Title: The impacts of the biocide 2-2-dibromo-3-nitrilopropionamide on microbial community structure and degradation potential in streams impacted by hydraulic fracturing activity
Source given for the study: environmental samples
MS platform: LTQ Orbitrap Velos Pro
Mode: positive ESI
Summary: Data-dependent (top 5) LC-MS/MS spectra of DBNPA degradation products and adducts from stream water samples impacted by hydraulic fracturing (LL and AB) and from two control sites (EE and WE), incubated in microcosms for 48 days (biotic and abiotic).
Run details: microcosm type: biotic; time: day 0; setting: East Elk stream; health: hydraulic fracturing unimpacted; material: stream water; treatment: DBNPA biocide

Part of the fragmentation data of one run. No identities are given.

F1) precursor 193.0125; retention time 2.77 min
50.949   64 | 80.913   51 | 89.943   67 | 91.948   64 | 106.131   75
112.107   61 | 119.951   503 | 119.975   85 | 141.016   56 | 146.975   73
148.990   127 | 163.053   99 | 164.049   77 | 165.018   999 | 165.941   81
171.072   60 | 175.112   93 | 175.148   198 | 175.919   137 | 176.040   61
177.970   69

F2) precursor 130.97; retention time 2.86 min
89.940   55 | 102.948   55 | 112.956   999 | 119.951   143 | 119.975   23
130.967   471

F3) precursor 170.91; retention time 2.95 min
53.032   141 | 53.975   102 | 60.901   106 | 85.101   129 | 86.114   133
93.012   116 | 93.064   109 | 102.948   130 | 113.964   188 | 119.943   168
119.951   999 | 119.975   202 | 120.965   172 | 129.959   318 | 142.967   171
143.974   177 | 152.903   582 | 153.091   222 | 153.128   150 | 155.974   368
156.857   114 | 165.807   122

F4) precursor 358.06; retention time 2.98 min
119.951   61 | 266.999   185 | 267.999   378 | 268.996   999 | 269.995   851
270.975   87 | 271.975   62 | 285.010   107 | 286.009   206 | 287.006   582
288.006   480 | 316.800   82 | 334.811   74 | 341.034   56 | 342.036   122

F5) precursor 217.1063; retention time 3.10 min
111.044   59 | 111.080   45 | 119.951   38 | 155.070   999 | 173.081   449
199.097   471

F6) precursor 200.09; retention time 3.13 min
54.975   59 | 65.979   52 | 69.993   63 | 71.895   63 | 76.102   69
98.080   52 | 108.044   909 | 119.943   87 | 119.951   365 | 119.968   78
119.976   85 | 120.024   128 | 120.044   76 | 120.918   61 | 127.030   53
154.897   59 | 171.092   999 | 172.100   749 | 182.005   82 | 182.060   416
194.931   61

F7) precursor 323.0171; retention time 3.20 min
175.003   17 | 223.039   60 | 251.034   470 | 267.029   16 | 295.024   626
304.024   553 | 305.028   119 | 323.019   999

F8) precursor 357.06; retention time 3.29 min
266.999   535 | 267.999   666 | 268.996   999 | 269.978   59 | 270.975   95
285.010   304 | 286.009   399 | 287.006   560 | 340.039   60 | 341.035   103

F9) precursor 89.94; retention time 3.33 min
52.944   147 | 55.913   148 | 77.999   756 | 78.999   999 | 82.996   352
87.004   395 | 88.004   583

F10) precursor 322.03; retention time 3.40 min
223.039   44 | 251.034   390 | 295.024   526 | 304.024   999 | 305.028   26

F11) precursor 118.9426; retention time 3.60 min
78.988   312 | 79.980   305 | 81.917   293 | 90.002   310 | 97.062   330
100.917   389 | 102.948   538 | 105.935   999

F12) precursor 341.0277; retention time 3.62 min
119.951   60 | 322.035   85 | 323.019   850 | 324.007   80 | 324.987   999

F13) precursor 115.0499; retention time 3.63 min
54.911   207 | 69.070   349 | 83.867   239 | 92.034   232 | 93.125   250
96.938   999 | 97.065   701 | 99.031   214

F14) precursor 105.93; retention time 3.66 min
65.941   110 | 73.945   371 | 87.944   999 | 91.002   114 | 97.041   98
102.948   148

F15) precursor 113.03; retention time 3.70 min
57.021   371 | 67.939   215 | 68.037   228 | 73.891   206 | 95.049   999
100.967   218 | 102.948   391

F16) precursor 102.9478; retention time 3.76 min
57.037   95 | 59.052   118 | 60.972   101 | 63.889   99 | 71.053   104
74.953   94 | 82.882   121 | 84.938   361 | 84.946   195 | 84.960   999
85.064   108 | 97.062   105

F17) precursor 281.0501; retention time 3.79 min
119.951   53 | 248.988   38 | 265.020   999 | 266.999   42

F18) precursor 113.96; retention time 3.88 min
50.958   442 | 54.065   430 | 57.078   355 | 72.937   573 | 82.992   450
102.948   636 | 105.935   999

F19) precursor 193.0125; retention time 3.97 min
90.024   38 | 91.967   40 | 94.027   41 | 101.027   33 | 102.948   80
119.049   93 | 119.951   546 | 119.975   99 | 120.023   104 | 120.965   85
123.945   37 | 146.974   76 | 148.974   45 | 148.990   184 | 163.052   60
164.049   72 | 164.923   39 | 165.018   999 | 174.951   85 | 175.148   103
183.925   45 | 191.007   76

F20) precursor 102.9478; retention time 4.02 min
54.065   38 | 55.985   40 | 76.934   39 | 82.902   36 | 85.945   999
86.905   40 | 87.870   40 | 99.960   37 | 102.948   61

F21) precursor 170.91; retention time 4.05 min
57.998   87 | 58.055   76 | 75.071   72 | 80.053   81 | 119.872   84
119.951   999 | 119.975   143 | 120.023   235 | 120.965   122 | 123.945   91
124.977   85 | 126.985   127 | 129.959   294 | 142.967   252 | 143.085   124
150.157   83 | 152.904   645 | 153.976   85 | 155.974   180 | 156.897   92
157.965   92

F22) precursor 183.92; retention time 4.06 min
105.033   999 | 105.935   32 | 106.037   247 | 119.943   23 | 119.951   110
119.975   31 | 120.024   32 | 120.964   20 | 123.945   24 | 129.070   37
138.964   40 | 139.972   26 | 156.081   154 | 165.901   288 | 165.912   87
166.065   33

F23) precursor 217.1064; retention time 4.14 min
111.044   69 | 111.080   44 | 119.951   31 | 155.070   999 | 173.081   457
199.097   453

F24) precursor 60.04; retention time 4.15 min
51.021   861 | 51.283   909 | 51.319   725 | 51.575   913 | 53.314   906
54.539   871 | 54.779   808 | 54.791   759 | 54.846   999 | 56.090   767
57.372   748 | 58.265   797

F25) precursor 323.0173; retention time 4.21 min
175.003   13 | 223.039   48 | 251.034   430 | 267.029   12 | 295.024   569
304.024   528 | 305.028   116 | 323.019   999

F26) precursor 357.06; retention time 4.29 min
266.999   519 | 267.999   679 | 268.996   999 | 269.978   66 | 270.975   87
285.010   288 | 286.010   394 | 287.006   542 | 340.039   65 | 341.036   107

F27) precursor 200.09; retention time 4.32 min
94.065   23 | 108.044   999 | 119.943   21 | 119.951   121 | 120.024   50
120.965   30 | 171.092   132 | 172.100   131 | 182.060   24 | 184.076   80

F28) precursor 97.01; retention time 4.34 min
57.905   40 | 65.884   34 | 67.953   36 | 68.904   37 | 72.002   41
78.997   999 | 79.950   38 | 80.986   32 | 81.908   36 | 83.060   36
86.983   38 | 97.008   91

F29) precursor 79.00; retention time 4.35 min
50.709   683 | 51.349   999 | 54.345   738 | 54.603   859 | 55.320   783
63.087   772 | 65.953   812 | 68.055   817 | 69.351   838 | 72.817   835
75.680   763

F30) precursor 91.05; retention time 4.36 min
50.978   192 | 52.025   234 | 72.937   321 | 78.999   999 | 79.996   443
83.997   731 | 88.004   924

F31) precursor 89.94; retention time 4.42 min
52.941   65 | 59.027   75 | 61.940   84 | 68.993   237 | 72.070   65
77.999   626 | 78.999   999 | 82.997   318 | 83.997   335 | 84.919   75
87.004   191 | 88.004   297

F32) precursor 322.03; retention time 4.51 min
223.039   63 | 251.034   575 | 295.024   731 | 304.024   999 | 305.028   40
322.035   23

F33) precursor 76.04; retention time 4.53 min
51.546   628 | 52.590   485 | 52.757   548 | 55.112   621 | 55.839   539
56.564   546 | 57.170   551 | 57.565   494 | 59.037   999 | 60.236   524
60.755   509 | 61.904   473 | 65.314   563 | 65.525   500 | 66.279   496
68.689   507 | 71.641   597 | 73.597   559

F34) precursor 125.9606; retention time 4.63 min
51.909   96 | 55.073   113 | 67.906   96 | 70.055   116 | 79.900   116
84.937   189 | 88.956   115 | 91.955   173 | 102.948   157 | 105.935   433
107.906   186 | 107.950   357 | 119.943   297 | 119.951   999 | 119.975   251
120.024   936 | 120.965   176 | 123.945   333

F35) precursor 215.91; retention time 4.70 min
105.935   39 | 119.951   40 | 120.024   29 | 174.956   20 | 187.086   54
188.071   54 | 196.930   40 | 197.901   999 | 198.055   33 | 215.912   438

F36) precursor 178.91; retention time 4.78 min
160.900   7 | 169.906   57 | 178.912   999

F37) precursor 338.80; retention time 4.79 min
251.888   52 | 306.351   21 | 318.896   259 | 320.795   999 | 320.847   24
321.003   35 | 323.008   73 | 336.907   159

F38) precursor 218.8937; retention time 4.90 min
200.883   13 | 209.889   129 | 214.888   19 | 218.895   999

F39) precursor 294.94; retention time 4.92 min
169.904   23 | 195.044   83 | 211.040   47 | 223.039   999 | 224.043   65
239.034   156 | 249.872   37 | 253.879   70 | 267.029   313 | 271.889   22
275.869   51 | 276.871   28 | 285.334   613 | 285.834   77

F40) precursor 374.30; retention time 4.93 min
325.317   175 | 333.324   52 | 334.322   385 | 343.327   21 | 355.835   303
357.067   49 | 358.067   999 | 365.300   60 | 374.305   112

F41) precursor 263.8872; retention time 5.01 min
66.995   41 | 67.986   34 | 69.000   37 | 97.107   34 | 131.114   37
158.870   35 | 179.161   38 | 202.885   42 | 241.194   38 | 245.878   999
263.889   278

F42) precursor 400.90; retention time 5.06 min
302.924   999 | 320.934   305 | 382.891   115

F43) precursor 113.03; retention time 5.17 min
61.034   163 | 64.893   170 | 66.958   161 | 67.952   182 | 72.017   173
76.957   179 | 93.864   246 | 95.049   999 | 95.085   392 | 104.861   174
108.913   194

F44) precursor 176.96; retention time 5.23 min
107.085   29 | 121.101   80 | 135.117   22 | 149.023   63 | 158.951   999
159.081   59 | 159.117   28 | 176.962   905

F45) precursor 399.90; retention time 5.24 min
301.928   999 | 319.938   265 | 381.894   108

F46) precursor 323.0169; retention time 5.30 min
175.003   16 | 223.039   56 | 251.034   476 | 267.029   16 | 295.024   626
304.024   542 | 305.028   111 | 323.019   999

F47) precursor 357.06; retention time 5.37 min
258.874   38 | 267.000   562 | 267.999   747 | 268.996   999 | 269.978   69
270.975   83 | 285.010   319 | 286.010   435 | 287.006   565 | 340.039   66
341.036   100

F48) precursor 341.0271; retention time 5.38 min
242.994   24 | 296.825   39 | 314.837   50 | 322.006   31 | 322.035   109
323.019   999 | 324.008   62 | 324.987   830

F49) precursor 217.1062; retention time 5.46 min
111.044   55 | 111.080   39 | 155.070   999 | 173.081   434 | 184.914   20
186.930   60 | 199.097   439

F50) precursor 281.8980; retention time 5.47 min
187.953   22 | 201.962   51 | 248.988   30 | 263.918   222 | 265.020   999
266.019   220 | 266.999   52

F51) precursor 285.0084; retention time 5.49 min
71.937   20 | 78.085   21 | 105.021   20 | 119.951   45 | 125.000   120
160.977   102 | 163.853   20 | 164.148   22 | 186.992   174 | 204.947   999
207.231   20 | 211.062   21 | 212.916   29 | 222.969   974 | 235.269   22
243.883   40 | 243.915   32 | 266.910   95 | 267.325   22 | 268.017   27
268.978   589 | 276.328   56

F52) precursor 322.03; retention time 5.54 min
223.039   87 | 251.034   744 | 267.029   23 | 295.024   999 | 304.024   374
305.028   53

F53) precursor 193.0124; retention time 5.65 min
80.971   35 | 119.049   53 | 119.085   40 | 119.951   88 | 133.101   38
137.023   48 | 137.059   82 | 151.907   419 | 163.052   32 | 164.049   90
165.018   999 | 165.052   34 | 169.905   42 | 169.917   320 | 174.923   205
175.003   91 | 175.075   35 | 175.148   136 | 178.912   708 | 179.913   142
183.909   63 | 187.917   210

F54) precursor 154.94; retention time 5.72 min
69.942   35 | 72.895   39 | 80.971   63 | 83.049   59 | 83.868   35
83.930   59 | 92.966   999 | 97.946   41 | 98.995   38 | 108.961   470
109.065   80 | 109.148   38 | 110.977   125 | 111.044   211 | 113.940   93
119.951   232 | 120.965   66 | 126.972   185 | 127.075   283 | 137.060   139
137.096   159

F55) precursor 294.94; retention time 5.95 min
119.951   53 | 195.044   104 | 211.039   32 | 223.039   999 | 239.034   186
249.872   38 | 252.881   53 | 253.879   85 | 262.892   30 | 267.029   326
271.889   23 | 275.869   313 | 276.828   26 | 276.859   21 | 276.872   116

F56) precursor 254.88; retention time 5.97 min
119.951   46 | 164.873   12 | 211.039   30 | 224.953   12 | 236.866   554
236.930   39 | 254.876   999

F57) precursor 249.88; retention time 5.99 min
119.951   36 | 216.921   20 | 230.874   55 | 231.862   999 | 231.872   740
240.867   113

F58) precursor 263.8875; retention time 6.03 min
119.951   150 | 151.039   21 | 221.950   45 | 222.864   34 | 240.874   63
244.871   165 | 245.878   999 | 246.819   45 | 246.879   21 | 250.959   32
254.844   29 | 254.995   22 | 263.889   359

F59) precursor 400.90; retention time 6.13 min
302.924   999 | 320.935   280 | 382.891   105

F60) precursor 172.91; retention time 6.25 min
83.049   29 | 111.044   290 | 115.964   28 | 119.951   170 | 131.086   23
131.951   65 | 131.959   30 | 145.101   22 | 149.961   25 | 154.904   102
155.070   999

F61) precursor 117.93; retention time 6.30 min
51.986   192 | 74.921   234 | 78.970   192 | 79.889   218 | 85.945   672
99.935   999 | 100.063   234 | 102.948   344 | 102.995   201 | 108.061   224
112.854   211

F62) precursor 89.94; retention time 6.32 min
72.044   231 | 77.999   445 | 78.999   999 | 83.997   345 | 88.004   779
88.022   175

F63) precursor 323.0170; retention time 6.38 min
223.039   59 | 251.034   503 | 267.029   19 | 295.024   665 | 304.024   225
304.829   27 | 305.028   45 | 323.019   999
